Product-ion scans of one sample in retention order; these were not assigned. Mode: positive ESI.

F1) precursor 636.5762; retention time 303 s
peak_list <- data.frame(mz_array = c(619.216, 601.076, 592.246, 591.225, 590.811, 555.234, 376.100, 370.039, 261.074, 205.080),
  intensity_array = c(100, 13, 15, 49, 11, 14, 14, 11, 36, 13))

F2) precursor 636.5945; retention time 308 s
peak_list <- data.frame(mz_array = c(619.227, 618.128, 601.098, 592.241, 591.349, 521.595, 521.174, 493.171, 376.148, 261.036),
  intensity_array = c(100, 25, 25, 26, 49, 25, 59, 37, 76, 25))

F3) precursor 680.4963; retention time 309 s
peak_list <- data.frame(mz_array = c(664.201, 663.212, 642.888, 635.919, 635.424, 635.211, 600.691, 547.292, 441.219, 204.935),
  intensity_array = c(13, 100, 10, 11, 12, 54, 11, 11, 12, 9))

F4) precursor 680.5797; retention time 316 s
peak_list <- data.frame(mz_array = c(664.247, 663.248, 661.754, 660.791, 636.197, 635.322, 633.674, 632.747, 601.203, 568.179),
  intensity_array = c(48, 100, 61, 35, 53, 65, 57, 46, 41, 35))

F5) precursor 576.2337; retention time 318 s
peak_list <- data.frame(mz_array = c(531.215, 504.208, 503.249, 501.023, 478.194, 461.194, 373.228, 353.091, 205.045, 177.098),
  intensity_array = c(70, 16, 100, 17, 18, 18, 17, 17, 51, 30))

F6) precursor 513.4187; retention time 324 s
peak_list <- data.frame(mz_array = c(497.067, 415.172, 414.655, 414.147, 373.152, 356.060, 355.106, 246.076, 245.079, 199.116),
  intensity_array = c(7, 9, 23, 50, 33, 9, 9, 17, 100, 10))

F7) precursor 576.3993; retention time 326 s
peak_list <- data.frame(mz_array = c(557.948, 552.625, 547.245, 540.137, 539.815, 538.818, 528.920, 503.117, 461.261, 390.016),
  intensity_array = c(49, 46, 57, 36, 43, 42, 49, 53, 100, 43))

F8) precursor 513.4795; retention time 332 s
peak_list <- data.frame(mz_array = c(498.293, 495.164, 453.031, 451.124, 414.169, 373.130, 356.141, 344.102, 246.096, 245.109),
  intensity_array = c(13, 13, 13, 14, 51, 28, 17, 17, 14, 100))

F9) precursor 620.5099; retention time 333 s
peak_list <- data.frame(mz_array = c(603.862, 584.094, 575.888, 573.912, 572.766, 547.190, 543.909, 540.402, 507.936, 205.086),
  intensity_array = c(58, 56, 61, 100, 64, 44, 39, 44, 38, 51))

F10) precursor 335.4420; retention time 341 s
peak_list <- data.frame(mz_array = c(319.141, 317.101, 316.111, 299.984, 299.120, 290.149, 275.069, 261.913, 231.017, 153.043),
  intensity_array = c(19, 100, 49, 22, 30, 29, 24, 42, 30, 24))

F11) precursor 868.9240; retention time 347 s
peak_list <- data.frame(mz_array = c(724.428, 723.382, 722.609, 722.397, 708.395, 707.417, 706.413, 399.316, 398.337, 380.392),
  intensity_array = c(6, 47, 9, 95, 7, 44, 100, 16, 61, 5))

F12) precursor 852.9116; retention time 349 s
peak_list <- data.frame(mz_array = c(708.387, 707.392, 706.419, 399.388, 398.332),
  intensity_array = c(10, 45, 100, 6, 22))

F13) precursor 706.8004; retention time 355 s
peak_list <- data.frame(mz_array = c(562.324, 561.332, 560.332, 399.296, 398.321, 380.324),
  intensity_array = c(10, 43, 100, 11, 45, 7))

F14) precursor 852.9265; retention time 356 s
peak_list <- data.frame(mz_array = c(708.390, 707.374, 706.409, 398.294),
  intensity_array = c(14, 46, 100, 15))

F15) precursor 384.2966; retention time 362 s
peak_list <- data.frame(mz_array = c(367.090, 350.102, 349.112, 308.112, 307.112, 289.090, 247.106, 229.063, 201.071, 199.097),
  intensity_array = c(10, 17, 90, 11, 100, 23, 54, 11, 19, 15))

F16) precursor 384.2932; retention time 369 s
peak_list <- data.frame(mz_array = c(367.157, 350.134, 349.114, 308.096, 307.105, 289.117, 247.111, 229.117, 201.119, 199.096),
  intensity_array = c(12, 17, 99, 13, 100, 25, 38, 20, 15, 10))

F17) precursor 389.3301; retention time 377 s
peak_list <- data.frame(mz_array = c(372.107, 371.156, 370.223, 370.055, 369.201, 366.825, 362.005, 354.180, 345.976, 291.968),
  intensity_array = c(35, 100, 20, 18, 17, 24, 24, 19, 29, 51))

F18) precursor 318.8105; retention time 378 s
peak_list <- data.frame(mz_array = c(301.073, 300.112, 299.100, 283.104, 267.049, 257.081, 255.111, 249.054, 232.054, 231.031),
  intensity_array = c(100, 18, 87, 70, 64, 17, 17, 17, 13, 45))

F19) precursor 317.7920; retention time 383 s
peak_list <- data.frame(mz_array = c(301.080, 300.090, 299.083, 283.071, 281.073, 267.044, 257.097, 255.173, 231.053, 217.096),
  intensity_array = c(75, 21, 100, 53, 15, 21, 16, 10, 22, 13))

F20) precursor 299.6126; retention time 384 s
peak_list <- data.frame(mz_array = c(283.104, 282.171, 281.120, 255.129, 253.092, 243.022, 239.064, 230.998, 215.037, 187.055),
  intensity_array = c(10, 21, 100, 8, 13, 15, 8, 14, 8, 7))

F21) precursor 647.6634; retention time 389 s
peak_list <- data.frame(mz_array = c(630.305, 629.274, 619.309, 611.231, 605.302, 604.240, 603.265, 601.271, 585.240, 557.311),
  intensity_array = c(28, 87, 14, 11, 10, 27, 100, 17, 18, 25))

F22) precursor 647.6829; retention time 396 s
peak_list <- data.frame(mz_array = c(630.287, 629.292, 619.296, 611.290, 604.292, 603.292, 601.332, 585.318, 558.300, 557.306),
  intensity_array = c(27, 89, 15, 11, 33, 100, 20, 20, 11, 24))

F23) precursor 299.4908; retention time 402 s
peak_list <- data.frame(mz_array = c(282.053, 281.083, 263.039, 257.092, 253.083, 241.054, 239.068, 231.026, 215.014, 187.083),
  intensity_array = c(11, 100, 16, 11, 15, 8, 8, 36, 7, 16))

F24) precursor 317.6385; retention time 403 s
peak_list <- data.frame(mz_array = c(300.114, 299.087, 281.080, 275.127, 273.042, 267.074, 257.014, 255.081, 249.041, 231.050),
  intensity_array = c(13, 100, 28, 11, 21, 24, 11, 12, 45, 27))

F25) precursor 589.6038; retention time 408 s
peak_list <- data.frame(mz_array = c(394.229, 393.179, 381.188, 323.149, 322.152, 294.154, 268.166, 209.114, 181.121),
  intensity_array = c(6, 71, 20, 15, 100, 5, 13, 23, 12))

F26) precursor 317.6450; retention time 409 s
peak_list <- data.frame(mz_array = c(300.094, 299.089, 281.114, 273.098, 267.022, 255.113, 249.053, 231.073, 217.052, 205.041),
  intensity_array = c(21, 100, 27, 15, 12, 8, 28, 23, 7, 8))

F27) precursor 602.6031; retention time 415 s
peak_list <- data.frame(mz_array = c(584.294, 566.261, 522.254, 455.309, 438.254, 437.268, 378.324, 377.229, 351.228),
  intensity_array = c(12, 6, 7, 12, 28, 100, 4, 11, 4))

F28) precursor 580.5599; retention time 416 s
peak_list <- data.frame(mz_array = c(563.314, 562.249, 545.267, 544.311, 526.199, 490.299, 444.232, 415.271, 379.276, 290.133),
  intensity_array = c(18, 100, 32, 67, 38, 18, 51, 48, 22, 26))

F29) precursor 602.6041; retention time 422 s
peak_list <- data.frame(mz_array = c(585.177, 576.025, 555.834, 554.953, 437.300, 407.229, 323.145, 322.126, 209.043, 181.184),
  intensity_array = c(21, 20, 19, 21, 26, 99, 22, 100, 27, 28))

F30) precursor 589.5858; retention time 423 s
peak_list <- data.frame(mz_array = c(506.226, 476.228, 393.200, 382.135, 381.189, 323.112, 322.128, 294.114, 209.065, 181.112),
  intensity_array = c(21, 9, 88, 10, 20, 22, 100, 13, 22, 13))

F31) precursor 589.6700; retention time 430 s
peak_list <- data.frame(mz_array = c(531.066, 506.245, 394.222, 393.195, 381.227, 323.129, 322.149, 268.124, 209.109, 181.126),
  intensity_array = c(5, 58, 5, 100, 11, 12, 80, 7, 17, 10))

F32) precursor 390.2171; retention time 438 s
peak_list <- data.frame(mz_array = c(372.160, 371.118, 354.156, 343.136, 271.083, 269.018, 223.015, 188.019, 149.074, 140.075),
  intensity_array = c(100, 95, 78, 30, 31, 80, 29, 37, 34, 33))

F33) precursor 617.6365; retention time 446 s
peak_list <- data.frame(mz_array = c(422.212, 421.250, 409.250, 393.228, 323.124, 322.146, 296.160, 294.124, 209.082, 181.157),
  intensity_array = c(13, 100, 14, 27, 13, 98, 7, 7, 15, 9))

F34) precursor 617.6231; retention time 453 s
peak_list <- data.frame(mz_array = c(422.247, 422.057, 421.211, 409.253, 393.222, 323.137, 322.128, 296.130, 209.118, 181.092),
  intensity_array = c(5, 7, 100, 15, 31, 18, 72, 9, 11, 6))

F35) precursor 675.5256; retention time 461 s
peak_list <- data.frame(mz_array = c(658.337, 657.322, 647.389, 639.350, 632.313, 631.305, 629.343, 613.275, 603.310, 585.384),
  intensity_array = c(23, 72, 14, 11, 29, 100, 16, 19, 8, 28))

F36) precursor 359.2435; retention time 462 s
peak_list <- data.frame(mz_array = c(342.722, 342.161, 341.109, 329.185, 299.108, 298.322, 282.208, 272.803, 255.118, 186.212),
  intensity_array = c(9, 25, 100, 6, 64, 10, 7, 12, 6, 12))

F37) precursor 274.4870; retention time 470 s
peak_list <- data.frame(mz_array = c(257.232, 256.223, 255.072, 230.194, 144.103, 102.112),
  intensity_array = c(7, 100, 5, 6, 6, 17))

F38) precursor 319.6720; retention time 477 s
peak_list <- data.frame(mz_array = c(302.106, 301.118, 284.134, 283.131, 267.055, 265.130, 257.122, 249.055, 231.080, 217.103),
  intensity_array = c(18, 100, 18, 79, 19, 7, 10, 10, 33, 7))

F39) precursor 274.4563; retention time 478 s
peak_list <- data.frame(mz_array = c(257.095, 255.147, 215.021, 202.954, 201.021, 161.074, 149.038),
  intensity_array = c(100, 7, 9, 6, 16, 11, 9))

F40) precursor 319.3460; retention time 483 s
peak_list <- data.frame(mz_array = c(302.104, 301.084, 284.117, 283.093, 267.028, 257.109, 255.124, 249.027, 231.051, 217.021),
  intensity_array = c(15, 100, 21, 98, 20, 13, 6, 10, 33, 11))

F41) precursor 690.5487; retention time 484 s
peak_list <- data.frame(mz_array = c(674.119, 673.105, 672.127, 655.096, 654.105, 628.023, 602.133, 374.044, 373.024, 372.052),
  intensity_array = c(7, 35, 100, 13, 27, 4, 6, 6, 25, 10))

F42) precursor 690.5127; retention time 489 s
peak_list <- data.frame(mz_array = c(674.100, 673.088, 672.116, 655.102, 654.107, 628.105, 602.101, 374.010, 373.016, 371.993),
  intensity_array = c(9, 41, 100, 14, 27, 8, 9, 6, 23, 8))

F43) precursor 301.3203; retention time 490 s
peak_list <- data.frame(mz_array = c(284.116, 283.111, 265.103, 255.117, 217.082, 215.081),
  intensity_array = c(13, 100, 14, 4, 13, 4))

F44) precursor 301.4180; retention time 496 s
peak_list <- data.frame(mz_array = c(284.086, 283.094, 265.101, 255.108, 217.046, 187.053),
  intensity_array = c(14, 100, 11, 7, 10, 6))

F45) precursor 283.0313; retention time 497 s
peak_list <- data.frame(mz_array = c(266.264, 265.115, 263.025, 255.042, 247.269, 241.146, 240.979, 236.978, 227.047, 213.094),
  intensity_array = c(15, 100, 13, 12, 52, 13, 26, 13, 17, 17))

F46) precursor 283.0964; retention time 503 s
peak_list <- data.frame(mz_array = c(266.157, 265.183, 263.119, 247.223, 241.029, 237.123, 227.137, 226.142, 213.073, 111.139),
  intensity_array = c(13, 100, 10, 61, 23, 16, 10, 10, 9, 9))

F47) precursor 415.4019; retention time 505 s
peak_list <- data.frame(mz_array = c(399.122, 397.180, 395.297, 371.159, 360.067, 295.154, 277.117, 133.014, 127.015, 119.091),
  intensity_array = c(14, 42, 11, 17, 36, 25, 13, 14, 12, 100))

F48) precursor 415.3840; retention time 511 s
peak_list <- data.frame(mz_array = c(398.167, 397.139, 295.061, 279.126, 277.064, 247.028, 133.094, 127.082, 120.136, 119.141),
  intensity_array = c(6, 17, 33, 9, 14, 6, 18, 7, 9, 100))

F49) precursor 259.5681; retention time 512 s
peak_list <- data.frame(mz_array = c(255.742, 240.964, 240.170, 237.835, 235.751, 234.803, 216.053, 174.980, 173.985, 168.084),
  intensity_array = c(7, 8, 27, 7, 10, 7, 13, 11, 100, 9))

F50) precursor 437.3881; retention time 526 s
peak_list <- data.frame(mz_array = c(422.053, 421.260, 419.298, 417.988, 417.322, 379.139, 371.987, 304.118, 303.056, 198.113),
  intensity_array = c(12, 42, 12, 24, 14, 11, 18, 17, 100, 11))

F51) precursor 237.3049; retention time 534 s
peak_list <- data.frame(mz_array = c(195.018, 189.088, 177.100, 149.961, 118.045, 108.037),
  intensity_array = c(17, 5, 7, 9, 100, 11))

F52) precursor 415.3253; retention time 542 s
peak_list <- data.frame(mz_array = c(399.151, 397.166, 396.270, 395.236, 360.056, 295.118, 277.027, 247.050, 133.092, 119.101),
  intensity_array = c(9, 22, 6, 13, 12, 24, 15, 6, 18, 100))

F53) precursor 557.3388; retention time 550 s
peak_list <- data.frame(mz_array = c(541.043, 540.018, 539.022, 527.038, 526.038, 525.056, 513.119),
  intensity_array = c(6, 32, 100, 10, 33, 37, 7))

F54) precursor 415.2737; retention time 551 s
peak_list <- data.frame(mz_array = c(399.141, 397.177, 396.249, 395.200, 371.153, 360.094, 310.178, 294.966, 270.032, 119.099),
  intensity_array = c(24, 20, 16, 12, 13, 41, 16, 25, 14, 100))

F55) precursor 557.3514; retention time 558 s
peak_list <- data.frame(mz_array = c(541.018, 540.011, 539.018, 527.042, 526.027, 525.030, 513.015),
  intensity_array = c(9, 28, 100, 10, 30, 41, 6))

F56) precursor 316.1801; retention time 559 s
peak_list <- data.frame(mz_array = c(298.304, 297.331, 296.298, 216.931),
  intensity_array = c(25, 23, 100, 6))

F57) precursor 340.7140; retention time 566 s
peak_list <- data.frame(mz_array = c(322.207, 321.226, 317.897, 227.179, 198.992, 186.149, 177.210, 156.140, 155.099, 139.118),
  intensity_array = c(14, 8, 5, 5, 5, 27, 4, 10, 100, 4))

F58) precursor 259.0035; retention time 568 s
peak_list <- data.frame(mz_array = c(245.022, 241.843, 241.019, 239.919, 235.832, 233.792, 230.214, 216.950, 212.913, 173.946),
  intensity_array = c(13, 15, 22, 22, 22, 20, 16, 14, 11, 100))

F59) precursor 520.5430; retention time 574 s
peak_list <- data.frame(mz_array = c(504.256, 503.260, 502.298, 185.028, 184.048),
  intensity_array = c(4, 31, 71, 6, 100))

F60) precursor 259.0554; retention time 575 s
peak_list <- data.frame(mz_array = c(245.275, 240.073, 239.147, 235.789, 231.123, 216.797, 193.024, 173.975, 108.085, 100.084),
  intensity_array = c(10, 10, 10, 21, 11, 6, 8, 100, 6, 8))

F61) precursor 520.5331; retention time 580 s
peak_list <- data.frame(mz_array = c(504.244, 503.240, 502.283, 501.675, 501.073, 439.150, 330.799, 184.041, 178.075, 177.000),
  intensity_array = c(28, 55, 100, 8, 7, 7, 7, 54, 7, 14))

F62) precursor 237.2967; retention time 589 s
peak_list <- data.frame(mz_array = c(195.052, 177.040, 149.955, 118.029, 108.053),
  intensity_array = c(13, 13, 5, 100, 6))

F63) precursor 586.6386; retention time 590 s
peak_list <- data.frame(mz_array = c(568.145, 567.600, 559.423, 558.329, 541.121, 487.662, 473.231, 473.050, 445.231, 428.273),
  intensity_array = c(88, 67, 47, 69, 66, 100, 65, 67, 49, 56))

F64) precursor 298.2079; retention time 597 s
peak_list <- data.frame(mz_array = c(281.270, 279.173, 278.831, 277.866, 273.728, 250.096, 226.053, 186.173, 184.210, 158.174),
  intensity_array = c(12, 18, 8, 9, 10, 8, 8, 100, 21, 92))

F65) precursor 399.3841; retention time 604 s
peak_list <- data.frame(mz_array = c(300.133, 299.112, 199.008),
  intensity_array = c(10, 100, 45))

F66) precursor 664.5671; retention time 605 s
peak_list <- data.frame(mz_array = c(648.380, 647.304, 608.278, 607.328, 552.228, 551.277, 543.324, 535.227, 495.216, 277.208),
  intensity_array = c(30, 100, 14, 27, 15, 20, 30, 12, 14, 17))

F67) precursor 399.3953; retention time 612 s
peak_list <- data.frame(mz_array = c(383.179, 382.716, 381.304, 313.242, 300.105, 299.113, 297.340, 296.326, 253.093, 199.021),
  intensity_array = c(19, 7, 11, 7, 14, 100, 15, 22, 7, 47))

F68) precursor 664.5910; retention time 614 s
peak_list <- data.frame(mz_array = c(648.353, 647.310, 608.341, 607.328, 552.369, 551.282, 543.334, 496.277, 495.200, 277.120),
  intensity_array = c(20, 87, 52, 100, 28, 73, 71, 12, 22, 12))

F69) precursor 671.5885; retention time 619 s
peak_list <- data.frame(mz_array = c(655.196, 654.214, 653.218, 419.172),
  intensity_array = c(7, 48, 100, 14))

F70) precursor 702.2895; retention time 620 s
peak_list <- data.frame(mz_array = c(685.346, 685.038, 684.118, 659.115, 658.764, 657.863, 469.047, 468.061, 349.060, 348.069),
  intensity_array = c(12, 9, 41, 20, 7, 9, 16, 100, 9, 15))

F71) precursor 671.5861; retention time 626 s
peak_list <- data.frame(mz_array = c(655.291, 654.277, 653.214, 420.109, 419.122),
  intensity_array = c(16, 51, 100, 9, 13))

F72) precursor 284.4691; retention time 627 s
peak_list <- data.frame(mz_array = c(268.865, 265.916, 265.226, 263.291, 248.114, 247.264, 247.118, 198.084, 197.147, 195.053),
  intensity_array = c(35, 43, 100, 57, 49, 29, 52, 29, 30, 43))

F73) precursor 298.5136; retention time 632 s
peak_list <- data.frame(mz_array = c(282.208, 279.306, 278.028, 277.271, 270.321, 268.161, 254.208, 146.959),
  intensity_array = c(11, 21, 11, 17, 57, 100, 10, 54))

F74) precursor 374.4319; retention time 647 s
peak_list <- data.frame(mz_array = c(357.181, 356.176, 347.227, 346.215, 200.080, 184.099, 177.197, 175.195, 170.087, 144.105),
  intensity_array = c(25, 100, 6, 32, 9, 4, 6, 17, 7, 4))

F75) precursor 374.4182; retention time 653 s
peak_list <- data.frame(mz_array = c(357.168, 356.173, 347.202, 346.204, 200.080, 177.129, 175.136, 170.101),
  intensity_array = c(26, 100, 7, 32, 7, 6, 17, 11))

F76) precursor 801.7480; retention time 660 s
peak_list <- data.frame(mz_array = c(785.239, 772.293, 771.273, 770.295, 769.327, 741.280, 639.192, 638.141, 637.133, 427.109),
  intensity_array = c(7, 24, 65, 100, 8, 15, 9, 21, 16, 10))

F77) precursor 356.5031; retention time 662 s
peak_list <- data.frame(mz_array = c(338.275, 326.234, 314.152, 302.151, 300.112, 296.256, 288.106, 213.166, 184.104, 144.082),
  intensity_array = c(30, 24, 39, 100, 23, 28, 23, 24, 20, 22))

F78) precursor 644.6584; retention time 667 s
peak_list <- data.frame(mz_array = c(628.344, 627.337, 583.368, 539.336, 459.223, 301.134, 257.193, 221.075),
  intensity_array = c(17, 100, 4, 5, 21, 6, 9, 5))

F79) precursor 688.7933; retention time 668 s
peak_list <- data.frame(mz_array = c(672.394, 671.390, 670.842, 669.205, 642.948, 640.906, 626.991, 503.201, 309.155, 300.942),
  intensity_array = c(32, 100, 9, 9, 8, 9, 8, 44, 8, 9))

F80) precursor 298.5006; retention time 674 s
peak_list <- data.frame(mz_array = c(281.061, 280.178, 279.214, 262.982, 257.897, 239.959, 239.178, 219.178, 217.178, 142.116),
  intensity_array = c(67, 30, 100, 25, 29, 59, 37, 27, 28, 21))

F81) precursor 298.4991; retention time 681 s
peak_list <- data.frame(mz_array = c(281.072, 279.192, 263.209, 256.058, 255.209, 195.053, 187.001, 163.053, 132.999, 131.084),
  intensity_array = c(100, 57, 86, 48, 87, 57, 43, 37, 48, 69))

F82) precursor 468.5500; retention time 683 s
peak_list <- data.frame(mz_array = c(452.343, 451.286, 428.127, 283.136),
  intensity_array = c(20, 100, 5, 17))

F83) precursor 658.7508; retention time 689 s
peak_list <- data.frame(mz_array = c(641.318, 641.009, 460.209, 459.246, 415.218, 371.191),
  intensity_array = c(14, 5, 15, 100, 8, 7))

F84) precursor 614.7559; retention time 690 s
peak_list <- data.frame(mz_array = c(597.336, 416.199, 415.212, 371.211, 327.179, 177.109),
  intensity_array = c(17, 12, 100, 6, 4, 5))

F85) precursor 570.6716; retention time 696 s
peak_list <- data.frame(mz_array = c(554.339, 553.336, 372.179, 371.185, 177.084),
  intensity_array = c(6, 27, 15, 100, 6))

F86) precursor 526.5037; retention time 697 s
peak_list <- data.frame(mz_array = c(510.261, 509.300, 328.177, 327.184),
  intensity_array = c(8, 43, 19, 100))

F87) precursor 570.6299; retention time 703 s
peak_list <- data.frame(mz_array = c(554.327, 553.958, 553.329, 552.708, 372.145, 371.167, 283.094, 221.099, 177.024),
  intensity_array = c(16, 6, 82, 4, 17, 100, 7, 6, 5))

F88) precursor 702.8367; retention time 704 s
peak_list <- data.frame(mz_array = c(686.383, 685.377, 684.649, 504.285, 503.337, 503.210, 353.119, 314.986, 309.204, 221.047),
  intensity_array = c(27, 100, 9, 6, 5, 27, 6, 6, 7, 7))

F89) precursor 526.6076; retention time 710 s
peak_list <- data.frame(mz_array = c(510.291, 509.347, 327.167, 315.241),
  intensity_array = c(23, 100, 14, 5))

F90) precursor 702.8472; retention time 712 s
peak_list <- data.frame(mz_array = c(686.405, 685.383, 684.931, 505.162, 503.217, 459.300, 415.197, 311.066, 309.196, 221.047),
  intensity_array = c(17, 100, 7, 7, 79, 9, 8, 8, 10, 7))

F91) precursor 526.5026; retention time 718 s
peak_list <- data.frame(mz_array = c(510.338, 509.343, 328.172, 327.124),
  intensity_array = c(21, 100, 5, 43))

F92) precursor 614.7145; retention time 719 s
peak_list <- data.frame(mz_array = c(598.327, 597.342, 596.831, 596.226, 416.220, 415.215, 371.206, 309.159, 266.082, 177.028),
  intensity_array = c(37, 100, 7, 5, 22, 73, 8, 6, 5, 6))

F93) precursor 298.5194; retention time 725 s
peak_list <- data.frame(mz_array = c(296.325, 281.164, 275.709, 257.109, 253.320, 243.189, 239.085, 198.147, 186.185, 141.084),
  intensity_array = c(29, 100, 24, 36, 29, 31, 30, 42, 36, 32))

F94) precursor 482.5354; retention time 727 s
peak_list <- data.frame(mz_array = c(466.280, 465.289, 284.192, 283.153),
  intensity_array = c(21, 100, 6, 26))

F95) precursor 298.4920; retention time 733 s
peak_list <- data.frame(mz_array = c(286.303, 281.042, 279.257, 275.713, 266.178, 255.710, 252.081, 241.215, 240.053, 133.141),
  intensity_array = c(44, 48, 100, 59, 45, 62, 39, 75, 42, 48))

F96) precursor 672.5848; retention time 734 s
peak_list <- data.frame(mz_array = c(655.374, 654.319, 653.249, 631.385, 625.009, 460.180, 459.227, 415.235, 371.252, 221.073),
  intensity_array = c(36, 35, 7, 7, 8, 17, 100, 7, 13, 7))

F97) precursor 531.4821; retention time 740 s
peak_list <- data.frame(mz_array = c(412.057, 411.119, 397.139, 307.064, 277.039, 261.064, 243.080, 237.166, 235.119, 220.148),
  intensity_array = c(26, 100, 62, 73, 13, 29, 29, 17, 74, 15))

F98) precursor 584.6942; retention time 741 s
peak_list <- data.frame(mz_array = c(567.356, 566.958, 566.446, 565.977, 504.989, 372.192, 371.188, 265.064, 177.070),
  intensity_array = c(27, 12, 4, 5, 6, 14, 100, 5, 6))

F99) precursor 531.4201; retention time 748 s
peak_list <- data.frame(mz_array = c(515.292, 513.218, 497.010, 485.090, 479.046, 412.317, 411.291, 397.149, 307.147, 235.108),
  intensity_array = c(35, 40, 29, 43, 35, 25, 100, 22, 27, 27))

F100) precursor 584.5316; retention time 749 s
peak_list <- data.frame(mz_array = c(568.309, 567.362, 372.237, 371.176, 329.204, 285.207, 265.027, 221.026, 177.044),
  intensity_array = c(18, 100, 4, 24, 5, 6, 5, 6, 4))

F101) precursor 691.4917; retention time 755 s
peak_list <- data.frame(mz_array = c(675.279, 673.296, 672.426, 671.397, 645.507, 571.375, 563.233, 503.304, 393.253, 297.152),
  intensity_array = c(100, 13, 17, 12, 11, 33, 22, 11, 13, 9))

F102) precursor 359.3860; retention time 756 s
peak_list <- data.frame(mz_array = c(341.179, 340.204, 331.238, 330.214, 231.169, 205.185, 184.126, 177.150, 175.139, 154.061),
  intensity_array = c(17, 100, 11, 65, 7, 10, 10, 12, 8, 8))

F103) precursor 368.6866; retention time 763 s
peak_list <- data.frame(mz_array = c(351.086, 344.360, 340.798, 326.985, 324.292, 323.034, 296.309, 284.897, 161.053, 137.834),
  intensity_array = c(54, 78, 50, 85, 69, 81, 100, 60, 54, 51))

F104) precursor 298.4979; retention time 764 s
peak_list <- data.frame(mz_array = c(282.836, 282.251, 281.241, 279.150, 275.732, 263.179, 254.261, 161.084, 153.959, 146.959),
  intensity_array = c(33, 34, 27, 45, 36, 21, 100, 26, 31, 20))

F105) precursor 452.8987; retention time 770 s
peak_list <- data.frame(mz_array = c(435.286, 314.367, 313.351, 312.355, 310.330, 184.199, 172.167),
  intensity_array = c(6, 5, 26, 100, 11, 11, 10))

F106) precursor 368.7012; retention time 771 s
peak_list <- data.frame(mz_array = c(363.118, 351.266, 349.046, 346.741, 345.823, 324.327, 322.067, 311.035, 296.319, 228.026),
  intensity_array = c(24, 44, 19, 23, 52, 100, 20, 20, 62, 24))

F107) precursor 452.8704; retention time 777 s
peak_list <- data.frame(mz_array = c(435.242, 413.210, 411.152, 313.363, 312.368, 311.314, 310.344, 309.138, 239.095),
  intensity_array = c(20, 5, 6, 15, 100, 5, 10, 4, 12))

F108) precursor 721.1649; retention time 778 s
peak_list <- data.frame(mz_array = c(672.440, 616.387, 599.366, 541.078, 483.164, 445.252, 425.237, 291.177, 290.850, 233.072),
  intensity_array = c(52, 73, 100, 58, 58, 75, 61, 60, 54, 92))

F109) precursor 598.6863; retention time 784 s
peak_list <- data.frame(mz_array = c(582.400, 581.345, 371.215, 309.151, 177.086),
  intensity_array = c(16, 100, 22, 4, 4))

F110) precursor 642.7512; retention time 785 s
peak_list <- data.frame(mz_array = c(626.322, 625.325, 624.775, 416.218, 415.161, 343.226, 299.283, 265.106),
  intensity_array = c(22, 100, 4, 4, 14, 5, 4, 5))

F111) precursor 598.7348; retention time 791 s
peak_list <- data.frame(mz_array = c(583.342, 582.341, 581.966, 581.362, 415.132, 380.305, 371.165, 343.160, 221.079),
  intensity_array = c(5, 23, 5, 100, 7, 5, 25, 4, 5))

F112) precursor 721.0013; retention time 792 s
peak_list <- data.frame(mz_array = c(674.453, 615.355, 498.305, 482.311, 481.943, 425.223, 407.111, 395.737, 291.018, 233.124),
  intensity_array = c(41, 32, 37, 32, 30, 32, 41, 33, 38, 100))

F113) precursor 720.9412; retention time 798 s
peak_list <- data.frame(mz_array = c(679.370, 616.372, 606.628, 599.264, 503.226, 483.289, 425.244, 407.146, 291.169, 233.088),
  intensity_array = c(54, 55, 67, 65, 57, 86, 63, 78, 77, 100))

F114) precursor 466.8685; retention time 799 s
peak_list <- data.frame(mz_array = c(451.330, 450.307, 449.331, 421.299, 283.171, 186.214),
  intensity_array = c(23, 27, 100, 4, 12, 8))

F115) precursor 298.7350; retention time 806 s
peak_list <- data.frame(mz_array = c(281.179, 280.053, 275.829, 270.820, 270.287, 252.780, 250.961, 241.226, 200.928, 136.084),
  intensity_array = c(37, 27, 29, 24, 32, 100, 36, 56, 22, 21))

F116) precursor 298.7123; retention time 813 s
peak_list <- data.frame(mz_array = c(280.275, 279.272, 262.984, 253.025, 249.084, 239.109, 209.148, 201.209, 136.084, 133.063),
  intensity_array = c(28, 100, 28, 39, 29, 42, 30, 38, 30, 48))

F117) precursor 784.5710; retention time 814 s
peak_list <- data.frame(mz_array = c(748.593, 730.486, 616.410, 614.328, 600.518, 585.292, 572.381, 541.327, 441.184, 291.154),
  intensity_array = c(65, 100, 64, 79, 56, 57, 77, 63, 69, 64))

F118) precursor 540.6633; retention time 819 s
peak_list <- data.frame(mz_array = c(523.329, 522.286, 327.148, 312.253, 311.325, 285.204, 284.314, 283.269, 257.182, 256.268),
  intensity_array = c(19, 7, 23, 25, 100, 7, 36, 30, 14, 84))

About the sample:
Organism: Fungi
Mass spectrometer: amaZon X
Preparation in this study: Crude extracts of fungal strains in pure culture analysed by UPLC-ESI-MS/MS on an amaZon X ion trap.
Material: crude extract of pure fungal culture
Setting: root endosphere isolate
Method: UPLC-ESI-MS/MS, amaZon X
Title: Metabolomics-based chemotaxonomy of root endophytic fungi - UPLC-ESI-MS/MS dataset
